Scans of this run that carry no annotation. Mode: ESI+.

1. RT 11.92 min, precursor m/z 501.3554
strong (>30%): 501.3528
medium (5-30%): 95.0897 150.0334 341.2684 375.2699 468.3470 499.3142 499.3700
weak (<5%): 177.1426 227.0290 249.1698 275.8778 279.9917 398.8416 422.8297 436.7457 462.0008 498.6823

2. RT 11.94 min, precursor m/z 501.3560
strong (>30%): 501.3559
medium (5-30%): 148.1250 148.9987 161.1362 162.0936 184.0692 237.0069 296.8579 375.2828 392.1077 494.2634 499.3636 499.4478
weak (<5%): 211.9319 245.1834 361.0753 435.7116 492.8325

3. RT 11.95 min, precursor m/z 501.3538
strong (>30%): 501.3542
medium (5-30%): 81.0752 85.0298 120.9695 148.0086 159.0659 203.0206 217.7618 218.1407 314.2784 360.9313 366.9967 375.2823 403.3572 417.7282 482.1522 499.3144 499.3760

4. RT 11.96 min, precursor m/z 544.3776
strong (>30%): 201.1136 216.1369
medium (5-30%): 189.1121 217.1411 218.1487 234.1422 541.3834 541.4155 542.4791
weak (<5%): 104.1085 161.0588 188.1190 264.1253 265.2556 271.0631 301.2954 541.5312

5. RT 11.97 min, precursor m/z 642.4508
strong (>30%): 321.2414 347.2544 624.4379 642.4508
medium (5-30%): 206.1259 216.1336 325.2688 348.2580 364.1944 404.2230 472.2787 473.2878 609.4176 625.4521 639.4130 639.4587 639.5115 640.4526

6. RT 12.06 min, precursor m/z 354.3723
strong (>30%): 354.3696
medium (5-30%): 101.0727 107.0646 255.1602 284.2935 285.2973
weak (<5%): 115.0393 163.0110 184.8601 186.1782 190.1281 207.1328 261.1837 300.2867 308.8855 325.1660 335.2299 337.3275

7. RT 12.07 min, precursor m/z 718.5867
strong (>30%): 536.5063 538.5176 554.5139 556.5293 557.5372
medium (5-30%): 184.0759 262.2521 264.2671 272.2579 284.2943 306.2827 341.2150 520.5008 539.5211 555.5190 697.5354 715.5069 716.4981

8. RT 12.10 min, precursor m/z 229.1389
strong (>30%): 229.1417
medium (5-30%): 97.1009 142.9939 158.9465 188.9082 193.0959 203.1230

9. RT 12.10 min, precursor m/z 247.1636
strong (>30%): 124.0865
medium (5-30%): 125.0891 211.0842 212.8799 218.0944 222.8585 235.0516

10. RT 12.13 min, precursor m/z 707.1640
strong (>30%): 707.1602
medium (5-30%): 184.0682 282.0543 285.0081 300.0807 355.0675 361.0361 371.1071 372.1009 447.1211 566.5414 701.9493 703.5118 703.7954 704.4991 704.8300 705.4186 705.5115

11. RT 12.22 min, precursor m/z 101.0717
strong (>30%): 101.0713
medium (5-30%): 98.0117
weak (<5%): 99.0010

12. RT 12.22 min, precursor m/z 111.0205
strong (>30%): 89.0035 96.9796 97.0106 98.0057 106.0185 109.0155
medium (5-30%): 88.0061

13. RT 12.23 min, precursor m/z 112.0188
strong (>30%): 79.9968 97.0094
medium (5-30%): 88.0036 89.0048 98.0074 100.0141 104.9527 106.0150 107.0136 108.0161 109.0175 110.0127

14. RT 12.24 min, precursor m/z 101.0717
strong (>30%): 101.0713
weak (<5%): 82.8252 98.0074

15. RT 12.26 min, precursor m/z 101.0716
strong (>30%): 101.0718
medium (5-30%): 100.5052
weak (<5%): 100.0761

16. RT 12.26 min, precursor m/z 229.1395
strong (>30%): 229.1426
medium (5-30%): 184.8890 189.0854 189.9760 201.1410 211.1174
weak (<5%): 148.0805 149.0690 155.9638 182.8958

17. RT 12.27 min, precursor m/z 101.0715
strong (>30%): 101.0723
medium (5-30%): 90.0028 98.0081

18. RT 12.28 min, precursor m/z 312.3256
strong (>30%): 312.3233
medium (5-30%): 97.1028 135.1200 175.0400 184.0771 184.8954 185.1354 193.0881 242.8450 247.2309 251.1209 268.3029 272.1516 272.9427 290.6892 301.2682
weak (<5%): 176.0671 292.0985

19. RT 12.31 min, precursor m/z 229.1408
strong (>30%): 229.1402
medium (5-30%): 80.9498 149.0778 163.9616 172.0927 182.8980 184.8857 188.9731 189.1210 208.9087
weak (<5%): 187.9812

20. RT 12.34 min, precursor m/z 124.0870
strong (>30%): 124.0875
weak (<5%): 83.0638

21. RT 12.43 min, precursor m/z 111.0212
strong (>30%): 88.0071 97.0117 98.0076 109.0200
medium (5-30%): 79.0006 90.9281 100.0177 102.9449 106.0171 107.0105

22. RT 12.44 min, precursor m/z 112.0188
strong (>30%): 88.0071 97.0096
medium (5-30%): 79.0043 89.0046 98.0078 100.0167 107.0119 108.0134 109.0188

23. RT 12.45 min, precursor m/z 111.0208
strong (>30%): 88.0052 97.0105 106.0137 109.0215
medium (5-30%): 87.0063 88.0732 98.0091 98.9433 99.9821 100.0223 102.9533 107.0147

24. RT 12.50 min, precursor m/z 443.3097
strong (>30%): 443.3079
medium (5-30%): 104.9921
weak (<5%): 123.0881 123.1181 129.0680 159.1187 189.0753 271.0482 315.2950 334.9729 382.2050 383.2818 418.3307 424.2498 429.2804 440.3302 440.4278 441.3169

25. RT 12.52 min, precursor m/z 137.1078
strong (>30%): 137.1065
medium (5-30%): 80.9474 111.0933 116.9687 120.0469

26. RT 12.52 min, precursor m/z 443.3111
strong (>30%): 443.3118
medium (5-30%): 104.9931 165.0927
weak (<5%): 83.0880 127.0743 145.0282 149.0986 155.0076 156.0405 169.1186 214.1068 220.0600 245.1481 257.1935 273.0302 353.1913 391.3333 419.2397

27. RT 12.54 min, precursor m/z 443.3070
strong (>30%): 104.9928 443.3076
medium (5-30%): 177.0930 191.9007 211.0890 226.9506 236.9281 248.0349 358.9525 380.3327 383.2863 403.7701 418.3693 420.9809 424.3215 441.2289 441.2926 441.3347

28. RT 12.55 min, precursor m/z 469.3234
strong (>30%): 466.5300 467.5426 469.3260
medium (5-30%): 104.9916 188.1111 400.8037 467.5008
weak (<5%): 105.9951 164.9021 217.1306 300.2445 302.8232 338.3614 375.3641 381.2390 393.1532 409.3025 467.2511

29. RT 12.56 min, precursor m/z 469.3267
strong (>30%): 466.5339 469.3269
medium (5-30%): 104.9906 409.2980 466.3129 467.5315
weak (<5%): 138.0499 157.0694 200.0898 287.8089 298.9887 339.1157 400.8018 426.3159 465.5529 466.3879 467.3421 467.4664

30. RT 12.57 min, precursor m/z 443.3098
strong (>30%): 443.3068
medium (5-30%): 104.9917 123.1165 174.1442 177.1275 179.1136 201.9677 231.2120 255.1024 291.1214 292.2291 321.1421 333.2513 369.2076 383.2798 423.3494 440.3078 441.3264

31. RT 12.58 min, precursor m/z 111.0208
strong (>30%): 97.0105
medium (5-30%): 88.0060 89.0037 98.0976 106.0141 107.0127 109.0191

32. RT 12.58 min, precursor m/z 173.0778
strong (>30%): 173.0769
medium (5-30%): 128.1037 130.0589 156.1608

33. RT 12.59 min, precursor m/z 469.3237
strong (>30%): 466.5316 467.5257 469.3272
medium (5-30%): 104.9924 123.0087 184.8899 190.8987 209.0715 217.1891 239.0893 284.8115 368.3503 386.9749 394.8718 399.7601 409.3084 423.3036 425.7344

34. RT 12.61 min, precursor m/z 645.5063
strong (>30%): 645.5024
medium (5-30%): 643.4927
weak (<5%): 102.0749 163.0054 216.1391 225.1944 269.8904 336.1564 337.2392 339.1934 365.1932 367.2993 628.4805 633.9163 642.5065 642.6688 643.2985 643.4316

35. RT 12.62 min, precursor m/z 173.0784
strong (>30%): 173.0774
medium (5-30%): 128.1077 130.0600 132.0817 132.1021 135.0956 151.0245 157.0457 169.0467

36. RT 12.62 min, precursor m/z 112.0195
strong (>30%): 88.0077 97.0110 98.0084 107.0144
medium (5-30%): 99.0052 100.0140 102.0155 106.0121 109.0221

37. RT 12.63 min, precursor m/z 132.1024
strong (>30%): 86.0983 132.1032
medium (5-30%): 100.0167
weak (<5%): 87.1047 115.9621

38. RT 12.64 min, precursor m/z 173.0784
strong (>30%): 173.0772
medium (5-30%): 128.1045 130.0617 159.1269 161.0189

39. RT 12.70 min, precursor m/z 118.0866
strong (>30%): 118.0866
medium (5-30%): 115.5263

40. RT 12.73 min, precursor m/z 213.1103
strong (>30%): 213.1108
medium (5-30%): 95.0506 127.0345 133.9303 172.0431 173.0911 183.0816 196.0905

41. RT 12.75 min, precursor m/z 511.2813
strong (>30%): 142.9362 508.5792
medium (5-30%): 179.0901 254.2750 384.8252 425.7120 469.3737 498.0414 509.5794 511.2820
weak (<5%): 80.9474 91.0524 144.9339 265.8157 354.9891 394.9954 445.5370 508.3054

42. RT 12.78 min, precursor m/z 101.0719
strong (>30%): 101.0714
weak (<5%): 89.0037 98.0077 98.0573

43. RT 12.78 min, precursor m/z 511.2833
strong (>30%): 142.9386 508.5816 509.5855
medium (5-30%): 118.0568 143.9412 160.9506 167.1868 178.0938 196.0721 226.2513 256.2964 320.8828 341.2981 435.3350 439.2353 464.5483 509.5345 511.2807

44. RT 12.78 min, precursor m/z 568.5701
strong (>30%): 300.2878 568.5643
medium (5-30%): 164.9214 200.8979 264.2671 282.2779 283.2847 301.2833 312.3273 328.3220 441.2711 537.5202 554.5080 565.4507 566.5580
weak (<5%): 165.1573 284.2901 314.2123

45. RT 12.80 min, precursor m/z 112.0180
strong (>30%): 89.0034 97.0100 98.0078
medium (5-30%): 83.0496 88.0054 99.0088 100.0137 106.0146 109.0202

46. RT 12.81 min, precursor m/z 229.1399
strong (>30%): 184.8868 229.1396
medium (5-30%): 84.0593 90.9799 145.9519 148.0907 157.0654 169.9840 172.0829 182.8849 184.8644 213.1142

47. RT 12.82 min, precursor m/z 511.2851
strong (>30%): 142.9382 508.5847 509.5860
medium (5-30%): 80.9499 155.0143 160.9529 170.9128 175.1486 180.8722 188.9316 249.1185 257.2769 430.4613 457.3181 467.2381 493.1005 509.2679 509.3315

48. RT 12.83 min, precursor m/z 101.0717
strong (>30%): 101.0712
weak (<5%): 98.0068

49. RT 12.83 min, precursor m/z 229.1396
strong (>30%): 229.1395
medium (5-30%): 145.9518 148.0866 160.9680 162.0909 163.9721 182.0930 184.8880 211.1218
weak (<5%): 186.9881

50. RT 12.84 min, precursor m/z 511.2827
strong (>30%): 142.9368 508.5850 509.5848 511.2787
medium (5-30%): 111.1216 144.9342 160.9505 235.0903 282.3144 303.1406 307.1586 378.2596 399.3751 413.2083 455.3099 470.2710 470.4659 492.2848

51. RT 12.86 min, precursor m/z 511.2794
strong (>30%): 142.9379 508.5817 509.5812 511.2776
medium (5-30%): 101.0713 143.9429 144.9299 268.3012 272.9671 294.0626 303.6931 337.2763 339.2862 379.3389 441.2433 508.5089 509.4032 509.5032

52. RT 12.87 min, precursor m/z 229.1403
strong (>30%): 229.1392
medium (5-30%): 184.8887 184.9630 189.1240 204.9907
weak (<5%): 125.1087 145.9485 182.8939 186.9842 215.1249

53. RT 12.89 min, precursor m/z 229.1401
strong (>30%): 229.1434
medium (5-30%): 91.9816 163.9664 184.8888
weak (<5%): 160.1151 186.9772

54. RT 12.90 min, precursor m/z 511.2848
strong (>30%): 142.9391 508.5754 509.5852
medium (5-30%): 97.1012 144.9395 160.9492 196.0259 204.0782 213.0332 237.9845 282.2933 334.3538 343.9408 355.1630 472.7638 508.3087 508.5327 511.2794

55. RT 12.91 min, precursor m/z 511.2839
strong (>30%): 142.9401 508.5884 511.2831
medium (5-30%): 101.0754 168.0359 175.9507 208.9426 252.8473 260.1229 284.3374 352.4001 362.8260 371.0862 415.0504 478.5411 509.2515 509.5174 509.5919

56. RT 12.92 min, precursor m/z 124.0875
strong (>30%): 124.0876
medium (5-30%): 123.0910 124.0405
weak (<5%): 123.0536 123.9673

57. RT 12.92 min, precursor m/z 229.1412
strong (>30%): 229.1406
medium (5-30%): 144.9871 149.0658 163.9669 164.9713 173.0933 184.8867 190.1172 190.9025 208.9162
weak (<5%): 163.9423

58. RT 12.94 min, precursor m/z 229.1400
strong (>30%): 184.8918 229.1395
medium (5-30%): 90.0531 119.9752 133.0784 146.0712 149.0701 159.9646 162.0512 163.9605 186.9806 190.0975 201.1346 214.1055

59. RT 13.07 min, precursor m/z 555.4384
strong (>30%): 142.9376 555.4384
medium (5-30%): 80.9492 149.1262 184.8889 198.2247 202.1270 254.2504 254.2791 276.1339 282.2710 284.2910 294.9005 342.7654 511.2814 536.4871 552.3640 553.3103

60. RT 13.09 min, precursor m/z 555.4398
strong (>30%): 555.4421
medium (5-30%): 142.9384 276.1308 452.3600 511.2752 512.2690 513.2829 536.5010 538.5121 553.3177
weak (<5%): 166.0837 170.9155 190.8775 193.9072 266.2865 359.2213 552.6543 553.5014

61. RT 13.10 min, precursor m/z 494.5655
strong (>30%): 494.5665
medium (5-30%): 158.9636
weak (<5%): 137.0559 144.8546 179.1800 206.8711 226.9574 270.3138 271.3178 284.7909 284.8206 285.2295 335.7889 356.9297 411.0139 456.8696 474.3551 492.3334

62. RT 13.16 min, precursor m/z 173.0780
strong (>30%): 173.0784
medium (5-30%): 127.0978 130.0587 148.0840

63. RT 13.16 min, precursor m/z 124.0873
strong (>30%): 124.0868
weak (<5%): 83.0619

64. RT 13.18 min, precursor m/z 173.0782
strong (>30%): 173.0775
medium (5-30%): 100.1160 130.0629 133.1075 155.0500

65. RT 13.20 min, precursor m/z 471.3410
strong (>30%): 471.3430
medium (5-30%): 104.9923 119.0075 411.3144
weak (<5%): 105.9965 150.0699 156.9181 181.1176 270.3393 277.8724 286.2823 291.2221 302.8163 419.1607 453.0495 468.4448 469.3144 469.3582

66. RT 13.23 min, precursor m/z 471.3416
strong (>30%): 104.9925 128.0165 217.1286 340.1468 469.2871
medium (5-30%): 176.0677 222.9775 313.1368 337.8012 337.9358 369.7728 402.7973 412.1959 425.2348 428.4007 468.4271 469.2581 469.3447

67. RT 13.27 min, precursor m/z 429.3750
strong (>30%): 165.0882 427.2965 429.3710
medium (5-30%): 90.9776 120.0817 123.1176 149.0930 158.9625 161.0977 163.1002 173.0980 175.1146 177.1277 192.1094 203.1083 258.1107 263.0363 427.3490

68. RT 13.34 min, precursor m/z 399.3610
strong (>30%): 399.3640
medium (5-30%): 81.0708 82.0757 90.9807 97.0662 109.0667 123.0784 184.8946 207.0599 241.1924 258.1212 284.8203 297.2545 302.2454 381.3044 397.2047 397.2788 397.3327

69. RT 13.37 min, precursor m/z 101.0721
strong (>30%): 101.0720
weak (<5%): 98.0105

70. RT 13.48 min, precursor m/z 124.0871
strong (>30%): 124.0874
weak (<5%): 83.0620

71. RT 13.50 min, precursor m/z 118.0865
strong (>30%): 118.0864
medium (5-30%): 76.9435
weak (<5%): 94.9410

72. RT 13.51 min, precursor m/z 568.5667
strong (>30%): 282.2769 568.5693
medium (5-30%): 123.1105 162.9961 164.9227 264.2724 270.2790 281.2889 283.2813 300.2203 300.2885 301.2689 310.3056 399.7792 550.5347 552.5370 565.5712 566.5607

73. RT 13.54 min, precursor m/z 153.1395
strong (>30%): 153.1398
medium (5-30%): 113.0647 136.0790 136.1132

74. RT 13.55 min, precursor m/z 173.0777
strong (>30%): 173.0789
medium (5-30%): 130.0618

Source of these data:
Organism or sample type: Mus musculus
Mass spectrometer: maXis
Preparation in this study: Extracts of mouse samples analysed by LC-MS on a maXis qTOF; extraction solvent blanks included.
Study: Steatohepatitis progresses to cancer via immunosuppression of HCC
